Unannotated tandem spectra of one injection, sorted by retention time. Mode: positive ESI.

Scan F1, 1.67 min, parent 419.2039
[211.083,97], [233.051,101], [233.080,295], [234.001,115], [235.071,85], [249.038,90], [261.067,252], [261.112,999], [262.100,95], [262.120,220], [265.090,86], [286.042,97], [328.111,97], [331.120,117]

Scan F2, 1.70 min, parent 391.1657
[93.052,91], [99.076,87], [149.023,123], [183.036,84], [186.998,66], [189.048,96], [227.061,67], [231.089,92], [233.028,234], [233.079,999], [234.082,234], [243.075,112], [247.084,91], [369.166,78]

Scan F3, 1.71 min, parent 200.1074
[109.070,58], [125.020,69], [135.068,57], [140.035,49], [141.086,54], [155.068,94], [155.110,49], [164.067,55], [171.084,64], [174.096,67], [181.086,53], [182.092,78], [182.969,50], [200.107,999]

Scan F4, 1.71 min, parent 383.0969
[103.027,169], [127.039,179], [175.037,153], [182.084,153], [183.099,192], [195.060,142], [225.116,612], [243.084,190], [245.097,214], [289.086,137], [313.219,187], [331.207,137], [363.029,163], [383.093,999]

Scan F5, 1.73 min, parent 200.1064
[95.033,116], [99.045,105], [109.094,20], [142.048,81], [171.006,87], [181.091,188], [200.107,999]

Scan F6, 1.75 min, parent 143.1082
[85.026,51], [90.951,67], [97.055,41], [97.104,95], [97.969,79], [97.988,66], [98.059,51], [107.082,75], [115.995,72], [125.043,140], [125.095,250], [131.975,64], [143.107,999]

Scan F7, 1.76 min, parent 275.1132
[97.094,645], [194.145,999], [199.103,838], [213.092,403], [217.106,645], [225.084,773], [247.033,500], [247.074,741], [251.071,725], [256.839,209]

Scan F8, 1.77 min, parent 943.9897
[247.936,908], [493.083,666], [521.142,908], [566.936,999], [578.233,832], [579.113,560], [629.059,636], [631.204,545], [662.300,636], [686.797,529], [737.805,620], [761.782,711], [830.018,651], [906.108,500]

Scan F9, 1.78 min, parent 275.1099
[98.055,657], [153.131,493], [181.041,620], [184.105,620], [186.987,480], [203.074,480], [207.090,683], [213.030,594], [216.127,683], [249.987,670], [255.129,506], [256.125,999], [257.117,569], [262.099,847]

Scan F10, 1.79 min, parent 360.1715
[105.038,189], [116.064,111], [163.044,246], [163.071,999], [164.064,122], [164.079,240], [182.082,97], [183.018,164], [201.138,122], [206.052,105], [243.129,145], [272.042,99], [341.282,105], [357.233,126]

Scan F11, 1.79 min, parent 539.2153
[160.990,86], [175.041,89], [223.091,105], [225.108,299], [260.999,83], [282.128,105], [295.023,87], [336.098,81], [337.034,94], [337.105,999], [338.106,332], [339.086,100], [365.138,303], [366.137,111]

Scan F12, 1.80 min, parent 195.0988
[180.038,64], [195.098,999]

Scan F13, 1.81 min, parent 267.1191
[99.106,64], [119.089,199], [143.086,61], [173.092,129], [185.128,116], [205.084,74], [213.131,106], [223.091,51], [242.119,122], [251.078,183], [263.060,148], [265.131,71], [265.253,337], [267.122,999]

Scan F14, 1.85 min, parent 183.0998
[97.065,24], [107.078,25], [123.085,35], [125.049,32], [131.973,33], [147.085,30], [149.093,25], [159.970,12], [165.048,40], [165.095,87], [166.092,13], [167.104,99], [181.042,19], [183.099,999]

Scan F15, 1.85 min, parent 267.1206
[121.078,562], [123.120,525], [151.080,537], [163.041,462], [165.096,625], [192.093,637], [201.184,999], [211.165,412], [227.024,537], [233.031,462], [246.025,462], [249.153,475], [251.082,450], [265.109,937]

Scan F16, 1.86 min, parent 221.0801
[179.054,999], [185.119,954], [219.033,954]

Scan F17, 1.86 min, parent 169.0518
[91.052,186], [97.993,224], [109.018,217], [109.030,186], [109.051,210], [109.065,277], [113.102,224], [122.109,154], [124.069,133], [141.044,140], [141.061,393], [141.087,186], [148.016,182], [169.054,999]

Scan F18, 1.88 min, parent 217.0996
[99.046,102], [100.048,125], [105.012,102], [131.096,106], [144.078,233], [146.077,90], [164.086,106], [166.108,141], [183.100,999], [183.934,86], [199.073,141], [201.118,98], [207.046,97], [217.098,736]

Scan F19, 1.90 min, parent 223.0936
[105.037,18], [124.085,31], [135.034,22], [137.028,11], [159.973,22], [161.097,18], [179.096,19], [182.085,23], [203.023,17], [204.128,26], [205.056,15], [206.078,14], [207.086,15], [223.093,999]

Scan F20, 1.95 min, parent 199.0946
[96.084,136], [99.042,109], [107.076,64], [117.070,112], [122.068,100], [139.071,75], [153.092,81], [157.084,95], [158.963,71], [181.063,81], [181.088,129], [181.120,71], [183.098,402], [199.094,999]

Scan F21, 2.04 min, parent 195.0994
[97.101,96], [123.040,109], [154.163,56], [157.047,77], [168.103,21], [177.095,87], [177.170,86], [179.069,77], [179.112,92], [195.098,999]

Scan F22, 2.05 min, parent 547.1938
[181.039,18], [187.055,20], [233.074,102], [234.082,18], [235.086,28], [248.069,18], [337.029,56], [337.104,999], [338.092,126], [338.112,129], [339.056,23], [339.099,55], [340.422,19], [399.076,22]

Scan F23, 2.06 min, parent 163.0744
[105.003,168], [105.030,109], [107.075,125], [126.088,107], [157.027,113], [163.071,999]

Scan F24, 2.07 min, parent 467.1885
[181.046,58], [223.099,77], [223.134,62], [225.072,51], [225.120,62], [261.101,76], [266.073,72], [267.097,53], [267.128,148], [296.077,56], [309.090,65], [349.108,55], [437.172,55], [467.185,999]

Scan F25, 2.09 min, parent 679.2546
[112.996,22], [290.025,23], [301.094,23], [337.039,50], [337.104,702], [338.105,87], [358.214,20], [365.136,999], [366.079,31], [366.137,255], [367.074,21], [367.094,21], [447.182,22], [599.631,24]

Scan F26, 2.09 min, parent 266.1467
[97.937,936], [110.087,712], [139.042,776], [183.103,553], [188.083,648], [193.044,553], [193.065,595], [201.124,553], [223.060,733], [245.019,574], [249.108,999], [249.154,606], [259.061,733], [261.029,723]

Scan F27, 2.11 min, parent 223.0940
[133.071,33], [137.098,21], [149.096,28], [166.102,19], [179.065,26], [187.071,34], [187.099,30], [201.059,47], [201.998,22], [204.067,31], [205.084,20], [217.037,29], [223.091,999]

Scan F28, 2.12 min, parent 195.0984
[97.064,999], [113.964,507], [135.041,537], [135.076,716], [153.092,850], [167.112,194], [176.104,716], [176.129,686]

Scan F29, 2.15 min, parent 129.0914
[83.088,165], [111.080,383], [112.074,69], [129.089,999]

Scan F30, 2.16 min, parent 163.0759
[81.066,192], [105.032,540], [105.074,125], [129.075,139], [163.077,999]

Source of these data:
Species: Homo sapiens
Acquired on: maXis
Sample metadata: method: reverse phase C18, positive ESI, maXis II; material: skin swab; treatment: decomposition of donor body outdoors; clinical group: deceased; extract: 80% methanol
Data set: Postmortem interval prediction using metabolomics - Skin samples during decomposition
